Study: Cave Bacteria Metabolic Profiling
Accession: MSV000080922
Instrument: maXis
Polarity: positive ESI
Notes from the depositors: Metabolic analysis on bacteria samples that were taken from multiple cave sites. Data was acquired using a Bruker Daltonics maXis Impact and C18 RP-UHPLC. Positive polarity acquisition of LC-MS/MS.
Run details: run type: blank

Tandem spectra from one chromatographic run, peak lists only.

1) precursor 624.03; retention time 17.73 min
(622.03) 100
(540.01) 14
(477.99) 6
(393.97) 6
(558.01) 5

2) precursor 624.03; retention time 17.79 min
(622.03) 100
(540.01) 15
(477.99) 7
(558.02) 5
(393.97) 5

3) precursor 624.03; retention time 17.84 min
(622.03) 100
(540.00) 13
(558.01) 5
(477.99) 5
(393.97) 4

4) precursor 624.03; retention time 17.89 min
(622.03) 100
(540.01) 15
(477.99) 6
(558.02) 5
(475.99) 4

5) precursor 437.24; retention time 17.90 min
(437.24) 100
(152.94) 25
(162.97) 17
(158.16) 15
(146.24) 12
(280.25) 12
(184.96) 11
(155.93) 11
(210.92) 11
(350.95) 11
(172.09) 11
(179.01) 11
(241.54) 11
(314.21) 11
(265.07) 11
(295.21) 11
(234.90) 11
(267.98) 11
(378.51) 11
(215.06) 10
(223.03) 10
(339.00) 10
(222.90) 10
(212.95) 10
(215.94) 10
(348.03) 10
(263.88) 10
(100.83) 10

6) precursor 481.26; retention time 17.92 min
(481.26) 100
(323.23) 13
(138.98) 11
(82.82) 10
(270.93) 10
(131.06) 10
(282.91) 10
(418.20) 10
(179.10) 10
(305.02) 9
(286.12) 9
(338.01) 9
(268.24) 9
(339.22) 9
(276.16) 9
(362.89) 9
(180.98) 9
(251.13) 9
(252.91) 9
(185.05) 9
(316.99) 9
(425.18) 9
(306.04) 9
(314.84) 9
(46.30) 8
(352.56) 8
(103.98) 8
(111.67) 8

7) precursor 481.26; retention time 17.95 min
(481.26) 100
(341.24) 12
(359.25) 11
(481.33) 11
(98.37) 10
(172.10) 10
(154.94) 9
(186.94) 9
(287.89) 9
(137.14) 8
(162.98) 8
(313.91) 8
(348.48) 8
(251.14) 8
(173.10) 8
(265.93) 8
(270.88) 8
(224.06) 8
(164.28) 8
(372.79) 8
(208.90) 7
(323.22) 7
(331.00) 7
(343.15) 7
(479.24) 7
(227.88) 7
(324.11) 7
(352.00) 7

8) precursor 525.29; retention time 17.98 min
(525.29) 100
(525.39) 25
(87.05) 17
(234.96) 14
(284.05) 14
(359.25) 14
(250.16) 13
(263.08) 13
(370.90) 12
(295.18) 12
(134.96) 11
(188.00) 11
(142.95) 11
(248.03) 11
(357.19) 11
(232.96) 11
(245.02) 11
(361.32) 11
(373.22) 11
(287.88) 11
(312.95) 11
(161.01) 10
(308.97) 10
(348.90) 10
(128.99) 10
(170.95) 10
(202.88) 10
(149.89) 10

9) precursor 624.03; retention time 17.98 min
(622.03) 100
(540.01) 12
(477.99) 6
(558.02) 5

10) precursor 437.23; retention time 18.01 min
(437.24) 100
(152.94) 24
(319.15) 17
(273.11) 16
(195.12) 16
(204.89) 14
(349.49) 14
(188.92) 13
(373.90) 13
(277.91) 12
(154.95) 12
(302.14) 11
(191.16) 11
(337.08) 11
(285.10) 11
(375.95) 11
(178.05) 11
(195.99) 11
(103.89) 10
(344.92) 10
(197.97) 10
(325.15) 10
(284.87) 10
(321.09) 10
(354.49) 10
(147.96) 10
(151.96) 10
(158.09) 10

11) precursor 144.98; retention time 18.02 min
(121.97) 100
(131.96) 68
(123.96) 61
(103.96) 51
(105.96) 40
(133.96) 13
(122.97) 10
(103.29) 10
(143.04) 9
(132.98) 9
(100.12) 8
(131.35) 8
(53.05) 7
(101.94) 7
(122.10) 6
(116.91) 6
(133.70) 6
(91.06) 6
(103.89) 6
(134.92) 5
(121.90) 5
(45.21) 5
(123.32) 5
(123.88) 5

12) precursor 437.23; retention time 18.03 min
(437.24) 100
(158.08) 18
(301.13) 18
(172.10) 13
(228.15) 11
(368.51) 11
(173.01) 11
(283.13) 10
(109.11) 10
(313.17) 10
(151.52) 9
(221.00) 9
(140.81) 9
(215.00) 9
(397.79) 9
(136.98) 8
(299.12) 8
(437.08) 8
(333.13) 8
(128.05) 8
(252.13) 8
(293.88) 8
(301.00) 8
(58.45) 8
(249.02) 8
(351.00) 8
(435.21) 8
(154.95) 8

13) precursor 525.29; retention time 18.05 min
(525.29) 100
(389.22) 29
(281.04) 12
(115.08) 11
(255.13) 11
(162.98) 11
(308.96) 11
(202.03) 11
(287.88) 11
(343.07) 11
(129.10) 10
(252.92) 9
(333.12) 9
(84.10) 9
(203.02) 9
(280.07) 9
(444.09) 9
(525.36) 9
(355.94) 9
(369.16) 9
(388.23) 9
(410.19) 9
(244.95) 9
(281.34) 9
(149.27) 8
(231.09) 8
(289.13) 8
(297.27) 8

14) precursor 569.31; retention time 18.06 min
(569.31) 100
(393.29) 16
(130.08) 13
(114.51) 12
(172.10) 11
(473.17) 11
(220.94) 11
(240.09) 10
(426.00) 10
(543.21) 10
(300.89) 10
(197.06) 10
(365.98) 10
(457.16) 10
(121.07) 10
(225.88) 10
(312.86) 10
(345.96) 10
(308.98) 10
(355.13) 10
(415.19) 10
(245.07) 9
(324.17) 9
(267.93) 9
(293.00) 9
(337.17) 9
(361.27) 9
(176.00) 9

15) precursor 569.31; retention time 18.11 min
(569.32) 100
(453.32) 14
(415.65) 13
(567.28) 12
(230.99) 11
(286.85) 11
(310.89) 11
(424.93) 10
(217.09) 10
(137.92) 10
(246.94) 10
(281.00) 10
(325.93) 10
(327.05) 9
(488.82) 9
(162.97) 9
(185.05) 9
(427.96) 9
(294.63) 9
(316.89) 9
(368.43) 9
(503.04) 9
(233.08) 9
(361.24) 9
(460.99) 9
(264.98) 9
(346.51) 9
(249.14) 8

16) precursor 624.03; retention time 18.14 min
(622.03) 100
(540.00) 14
(558.02) 6
(477.99) 5
(455.99) 4
(475.99) 4
(393.97) 4

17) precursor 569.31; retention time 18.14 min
(569.31) 100
(158.97) 16
(298.33) 14
(367.19) 13
(206.90) 13
(514.33) 13
(325.19) 13
(443.21) 12
(437.20) 12
(217.00) 11
(289.07) 11
(323.77) 11
(90.22) 11
(261.10) 11
(237.09) 10
(276.38) 10
(222.98) 10
(429.45) 10
(103.73) 10
(333.16) 10
(263.09) 10
(433.01) 10
(230.98) 9
(308.83) 9
(427.12) 9
(427.79) 9
(213.10) 9
(377.14) 9

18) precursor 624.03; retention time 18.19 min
(622.03) 100
(540.01) 13
(477.99) 7
(393.97) 6
(558.02) 4
(455.98) 4

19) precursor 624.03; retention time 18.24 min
(622.03) 100
(540.01) 13
(477.99) 6
(558.02) 5

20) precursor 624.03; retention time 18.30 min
(622.03) 100
(540.01) 15
(477.99) 6
(393.97) 5
(455.99) 4

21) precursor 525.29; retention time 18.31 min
(525.29) 100
(122.46) 11
(295.88) 10
(306.05) 10
(390.15) 9
(403.14) 9
(384.24) 9
(420.12) 9
(293.08) 9
(525.36) 9
(223.11) 9
(172.10) 8
(249.05) 8
(210.13) 8
(295.19) 8
(158.08) 8
(387.20) 8
(500.02) 8
(180.89) 8
(184.29) 8
(249.11) 8
(419.51) 8
(173.10) 8
(286.11) 7
(291.08) 7
(481.27) 7
(258.15) 7
(401.13) 7

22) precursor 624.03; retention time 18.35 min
(622.03) 100
(540.00) 18
(558.02) 7
(477.99) 7
(331.95) 4

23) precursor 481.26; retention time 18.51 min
(481.26) 100
(172.10) 23
(92.78) 7
(139.39) 7
(441.30) 6
(338.22) 6
(215.18) 6
(481.37) 6
(254.10) 6
(263.20) 6
(460.22) 6
(250.18) 6
(390.79) 6
(184.89) 5
(379.24) 5
(389.33) 5
(113.14) 5
(141.96) 5
(148.94) 5
(359.25) 5
(159.00) 5
(167.41) 5
(194.07) 5
(242.85) 5
(337.18) 5
(165.01) 5
(245.13) 5
(401.39) 5

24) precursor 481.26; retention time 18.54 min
(481.26) 100
(184.89) 9
(172.10) 8
(444.38) 6
(232.97) 6
(446.26) 6
(231.11) 6
(294.26) 6
(476.20) 5
(435.25) 5
(287.16) 5
(295.11) 5
(312.93) 5
(297.98) 5
(309.27) 5
(312.32) 5
(343.23) 5
(210.04) 5
(478.26) 5
(186.01) 5
(311.29) 5
(247.24) 5
(317.83) 5
(473.32) 4
(254.10) 4
(256.26) 4
(381.47) 4
(178.94) 4

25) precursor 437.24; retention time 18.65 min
(437.24) 100
(214.26) 11
(183.10) 10
(158.95) 9
(172.10) 9
(152.95) 8
(171.00) 8
(301.16) 8
(124.63) 8
(157.01) 8
(284.05) 8
(402.35) 8
(126.94) 8
(174.03) 8
(177.16) 8
(177.98) 8
(257.09) 8
(321.25) 8
(355.16) 8
(157.54) 7
(358.07) 7
(145.85) 7
(180.04) 7
(242.94) 7
(302.15) 7
(419.30) 7
(117.51) 7
(217.15) 7

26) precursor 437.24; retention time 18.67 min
(437.23) 100
(437.31) 14
(62.76) 8
(260.14) 8
(78.12) 7
(236.07) 7
(158.95) 7
(309.11) 7
(261.08) 7
(187.12) 7
(238.06) 7
(388.78) 7
(165.17) 6
(189.02) 6
(343.21) 6
(357.18) 6
(337.49) 6
(257.15) 6
(285.17) 6
(318.12) 6
(119.51) 6
(276.12) 6
(389.29) 6
(186.96) 6
(217.05) 6
(180.00) 6
(158.08) 5
(266.19) 5

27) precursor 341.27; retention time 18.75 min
(341.27) 100
(163.15) 18
(341.36) 18
(63.25) 13
(95.09) 13
(240.93) 12
(297.18) 11
(130.12) 11
(99.02) 11
(295.20) 11
(299.28) 11
(293.20) 11
(188.95) 10
(182.89) 10
(279.27) 10
(341.22) 10
(171.10) 9
(339.12) 9
(163.07) 9
(194.06) 9
(305.65) 9
(321.28) 9
(119.08) 8
(125.09) 8
(93.07) 8
(105.07) 8
(171.17) 8
(243.02) 8

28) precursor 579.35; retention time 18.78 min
(579.35) 100
(350.22) 11
(339.11) 11
(577.47) 11
(243.09) 10
(179.33) 10
(184.89) 10
(270.09) 10
(239.21) 10
(293.22) 10
(577.52) 10
(344.98) 9
(479.15) 9
(243.14) 9
(239.12) 9
(297.24) 9
(499.38) 9
(196.86) 9
(348.79) 9
(477.40) 9
(155.03) 8
(189.16) 8
(252.13) 8
(296.11) 8
(440.86) 8
(170.09) 8
(173.13) 8
(453.21) 8

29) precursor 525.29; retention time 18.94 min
(525.29) 100
(320.50) 16
(522.59) 8
(523.50) 8
(184.89) 8
(332.01) 7
(110.10) 7
(279.00) 7
(391.20) 7
(235.35) 7
(239.37) 7
(357.24) 7
(525.52) 7
(284.81) 6
(302.02) 6
(186.11) 6
(475.10) 6
(270.16) 6
(439.11) 6
(122.09) 6
(501.39) 6
(525.42) 6
(244.14) 6
(286.89) 6
(409.12) 6
(111.08) 6
(189.05) 6
(240.90) 5

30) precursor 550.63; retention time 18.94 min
(550.63) 100
(481.27) 13
(184.89) 11
(172.10) 10
(131.26) 9
(74.78) 8
(550.41) 8
(430.55) 8
(123.12) 7
(319.30) 7
(131.96) 7
(217.19) 7
(223.03) 7
(362.87) 7
(413.29) 7
(550.35) 7
(298.34) 7
(135.05) 7
(212.09) 7
(465.25) 7
(81.05) 7
(167.08) 7
(506.12) 6
(215.16) 6
(463.31) 6
(194.08) 6
(548.51) 6
(151.15) 6

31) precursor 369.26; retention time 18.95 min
(369.26) 100
(184.89) 14
(324.33) 12
(369.42) 10
(285.20) 10
(207.17) 10
(95.08) 10
(200.10) 9
(206.08) 9
(149.15) 9
(111.06) 9
(160.76) 9
(205.04) 9
(362.29) 9
(327.23) 9
(246.13) 8
(326.21) 8
(152.16) 8
(75.53) 8
(118.07) 8
(144.98) 8
(238.10) 8
(147.04) 8
(78.58) 8
(131.09) 8
(328.28) 8
(367.28) 8
(101.06) 7

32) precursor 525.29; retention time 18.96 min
(525.29) 100
(523.61) 13
(184.89) 12
(522.60) 11
(523.27) 7
(189.09) 6
(480.09) 6
(523.46) 6
(201.20) 6
(243.14) 6
(453.99) 6
(131.09) 6
(499.26) 6
(47.70) 6
(305.29) 6
(305.25) 6
(428.10) 6
(65.30) 6
(165.12) 6
(283.26) 6
(344.82) 5
(471.30) 5
(368.05) 5
(479.16) 5
(482.28) 5
(172.10) 5
(165.16) 5
(525.41) 5

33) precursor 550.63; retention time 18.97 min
(550.63) 100
(184.90) 14
(550.70) 14
(381.16) 11
(241.07) 9
(439.26) 7
(396.58) 7
(153.13) 7
(158.96) 7
(495.78) 6
(193.04) 6
(436.78) 6
(411.04) 6
(109.07) 6
(137.09) 6
(194.08) 6
(254.10) 6
(385.78) 6
(134.10) 6
(233.22) 6
(197.89) 6
(353.26) 5
(172.10) 5
(268.11) 5
(461.48) 5
(482.28) 5
(273.16) 5
(550.41) 5

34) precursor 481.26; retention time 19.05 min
(481.26) 100
(479.34) 13
(401.41) 9
(158.97) 8
(184.89) 7
(135.68) 7
(197.78) 7
(288.16) 7
(332.01) 7
(96.88) 7
(445.52) 7
(284.82) 6
(403.31) 6
(380.03) 6
(205.00) 6
(215.11) 6
(282.78) 6
(300.81) 6
(387.39) 6
(437.22) 6
(172.10) 6
(456.31) 6
(116.98) 6
(181.18) 6
(186.12) 6
(436.39) 6
(481.32) 6
(183.80) 5

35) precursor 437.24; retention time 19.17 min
(437.24) 100
(184.89) 12
(437.19) 8
(160.95) 7
(185.06) 6
(176.99) 5
(169.14) 5
(168.95) 5
(211.00) 5
(435.24) 5
(315.21) 5
(164.93) 5
(130.09) 5
(180.12) 5
(71.11) 5
(113.71) 5
(284.21) 4
(344.97) 4
(313.17) 4
(335.16) 4
(241.06) 4
(197.07) 4
(345.28) 4
(177.01) 4
(287.20) 4
(243.94) 4
(168.98) 4
(319.22) 4

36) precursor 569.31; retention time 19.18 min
(569.32) 100
(184.89) 30
(158.08) 25
(226.96) 20
(567.39) 17
(273.20) 14
(503.18) 14
(303.82) 14
(567.31) 14
(392.38) 12
(524.22) 12
(324.89) 12
(357.20) 12
(258.28) 12
(569.41) 12
(421.20) 11
(158.97) 11
(376.93) 11
(553.36) 11
(325.22) 11
(152.12) 11
(411.04) 11
(99.51) 10
(353.12) 10
(155.04) 10
(299.20) 10
(368.21) 10
(202.90) 10

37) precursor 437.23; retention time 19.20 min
(437.24) 100
(184.89) 23
(435.33) 11
(177.01) 10
(331.17) 10
(100.12) 9
(109.11) 9
(233.01) 9
(240.08) 9
(302.22) 9
(379.76) 9
(389.13) 9
(106.07) 8
(137.94) 8
(165.12) 8
(203.02) 8
(171.11) 8
(128.98) 8
(202.11) 8
(233.08) 8
(233.95) 8
(113.07) 8
(183.95) 8
(301.21) 8
(324.12) 8
(372.56) 8
(424.04) 8
(172.10) 7

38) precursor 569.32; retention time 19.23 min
(569.31) 100
(184.89) 14
(308.10) 13
(172.10) 13
(339.19) 12
(216.92) 12
(433.02) 11
(130.52) 10
(202.89) 10
(389.78) 10
(283.04) 10
(190.90) 10
(288.16) 10
(197.65) 9
(339.25) 9
(162.91) 9
(226.95) 9
(54.33) 9
(219.96) 9
(247.08) 9
(311.01) 9
(313.20) 9
(333.29) 9
(220.07) 9
(398.99) 9
(248.89) 8
(346.79) 8
(418.79) 8

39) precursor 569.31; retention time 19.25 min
(569.31) 100
(569.42) 16
(294.87) 12
(226.95) 12
(265.18) 11
(540.20) 11
(301.06) 11
(159.97) 10
(346.79) 10
(390.90) 10
(370.79) 10
(405.86) 10
(548.54) 10
(566.63) 10
(131.93) 9
(444.73) 9
(523.42) 9
(283.26) 9
(507.76) 9
(209.04) 9
(261.10) 9
(254.10) 9
(360.73) 9
(436.90) 9
(440.02) 9
(312.30) 8
(428.70) 8
(569.46) 8

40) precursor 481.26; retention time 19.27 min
(481.26) 100
(187.08) 10
(184.89) 9
(323.24) 9
(461.45) 8
(301.30) 8
(109.10) 8
(242.84) 8
(391.36) 8
(158.97) 8
(212.96) 8
(222.90) 8
(333.06) 7
(341.47) 7
(348.76) 7
(481.16) 7
(481.43) 7
(226.95) 7
(334.16) 7
(337.21) 7
(421.45) 7
(479.24) 7
(199.70) 7
(249.16) 7
(391.19) 7
(175.97) 6
(113.39) 6
(391.75) 6

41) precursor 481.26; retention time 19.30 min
(481.26) 100
(184.89) 11
(481.36) 7
(405.33) 7
(405.70) 7
(137.13) 6
(202.23) 6
(481.55) 6
(200.09) 6
(240.08) 6
(411.83) 6
(111.12) 6
(213.05) 6
(365.15) 6
(369.79) 6
(135.12) 6
(150.13) 6
(285.12) 6
(158.01) 6
(166.08) 6
(179.08) 6
(281.13) 6
(391.87) 6
(481.21) 5
(264.95) 5
(293.24) 5
(435.46) 5
(171.01) 5

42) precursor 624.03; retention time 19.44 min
(622.03) 100
(540.00) 16
(558.02) 10
(393.97) 5
(477.99) 5
(351.96) 5
(475.99) 4
(413.97) 4

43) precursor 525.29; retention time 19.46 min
(525.29) 100
(184.89) 17
(522.61) 10
(453.81) 9
(231.67) 9
(516.22) 9
(522.65) 8
(170.91) 8
(493.59) 8
(86.26) 7
(159.66) 7
(283.28) 7
(186.93) 7
(322.27) 7
(135.11) 7
(159.08) 7
(186.11) 7
(281.87) 7
(279.16) 7
(345.04) 7
(525.37) 7
(437.95) 7
(243.26) 6
(469.32) 6
(479.22) 6
(248.66) 6
(148.98) 6
(223.04) 6

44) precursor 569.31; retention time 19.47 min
(569.31) 100
(283.26) 13
(209.09) 12
(232.04) 12
(229.64) 11
(315.19) 11
(338.62) 10
(195.95) 10
(311.00) 10
(569.39) 10
(238.88) 10
(324.04) 10
(79.69) 10
(382.99) 9
(470.75) 9
(569.01) 9
(413.11) 9
(456.77) 9
(523.40) 9
(276.84) 9
(184.90) 8
(247.03) 8
(565.11) 8
(481.31) 8
(444.31) 8
(239.11) 8
(472.93) 8
(318.92) 8

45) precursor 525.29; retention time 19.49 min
(525.29) 100
(522.59) 10
(269.88) 8
(140.96) 8
(525.43) 8
(172.10) 8
(342.34) 7
(423.06) 7
(254.09) 7
(413.53) 7
(499.69) 7
(207.01) 7
(451.96) 7
(372.44) 6
(298.88) 6
(303.13) 6
(200.09) 6
(285.07) 6
(163.15) 6
(238.78) 6
(240.09) 6
(267.90) 6
(385.89) 6
(361.25) 6
(476.29) 6
(123.11) 6
(133.99) 6
(167.08) 6

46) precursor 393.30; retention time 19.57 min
(393.21) 100
(121.10) 18
(180.07) 15
(289.48) 15
(155.02) 14
(189.94) 11
(329.18) 11
(175.11) 11
(95.05) 11
(152.05) 11
(267.04) 10
(151.04) 10
(257.01) 10
(46.53) 9
(228.88) 9
(135.01) 9
(193.27) 9
(159.01) 9
(192.96) 9
(194.96) 9
(308.18) 9
(186.12) 9
(272.95) 9
(308.15) 9
(154.93) 9
(259.09) 9
(285.13) 9
(393.32) 9

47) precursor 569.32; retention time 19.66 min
(569.31) 100
(172.09) 22
(462.30) 16
(374.98) 15
(368.73) 15
(233.95) 15
(446.37) 14
(172.13) 14
(316.83) 14
(240.08) 13
(524.54) 12
(440.83) 11
(450.21) 11
(388.77) 11
(299.05) 11
(423.35) 11
(569.42) 11
(510.17) 11
(303.15) 10
(244.85) 10
(439.98) 10
(451.70) 10
(192.11) 10
(359.30) 10
(397.03) 10
(404.78) 10
(441.81) 10
(479.78) 10

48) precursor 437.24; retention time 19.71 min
(437.24) 100
(152.95) 17
(293.11) 15
(227.45) 13
(170.96) 13
(347.48) 13
(319.13) 13
(49.50) 13
(127.69) 13
(135.70) 12
(259.09) 11
(278.87) 11
(151.04) 11
(249.11) 11
(334.95) 11
(239.06) 11
(115.99) 11
(204.94) 10
(303.58) 10
(346.87) 10
(421.07) 10
(284.00) 10
(301.22) 10
(204.89) 10
(246.95) 10
(393.24) 10
(85.97) 9
(190.93) 9

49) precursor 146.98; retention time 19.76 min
(121.97) 100
(131.96) 96
(123.96) 75
(105.96) 58
(103.96) 48
(133.96) 46
(116.48) 21
(116.91) 19
(80.32) 14
(124.97) 12
(62.91) 11
(99.96) 11
(45.21) 11
(116.26) 11
(90.91) 10
(131.99) 10
(123.94) 9
(54.67) 9
(132.96) 9
(121.84) 9
(107.95) 9
(70.60) 8
(117.98) 8
(103.91) 8
(101.11) 7
(101.53) 7
(124.11) 7
(104.96) 7

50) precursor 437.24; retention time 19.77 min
(437.24) 100
(152.95) 31
(260.89) 18
(437.19) 13
(130.71) 12
(387.87) 11
(69.07) 11
(196.96) 11
(327.23) 10
(53.18) 10
(135.05) 10
(174.95) 9
(312.85) 9
(113.61) 9
(344.80) 9
(170.96) 9
(435.23) 9
(212.94) 9
(408.82) 9
(157.96) 9
(168.92) 9
(367.48) 9
(181.16) 8
(207.03) 8
(158.88) 8
(169.98) 8
(229.12) 8
(158.08) 8

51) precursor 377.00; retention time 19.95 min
(134.96) 100
(178.95) 51
(144.95) 38
(142.95) 33
(146.94) 32
(196.96) 31
(135.96) 29
(206.95) 23
(115.96) 21
(256.85) 20
(274.87) 19
(232.87) 18
(150.95) 17
(152.97) 17
(162.98) 16
(291.95) 15
(168.88) 15
(136.95) 15
(179.94) 14
(183.05) 14
(180.98) 14
(186.94) 13
(258.93) 13
(192.91) 13
(271.07) 13
(212.86) 13
(292.88) 13
(222.91) 12
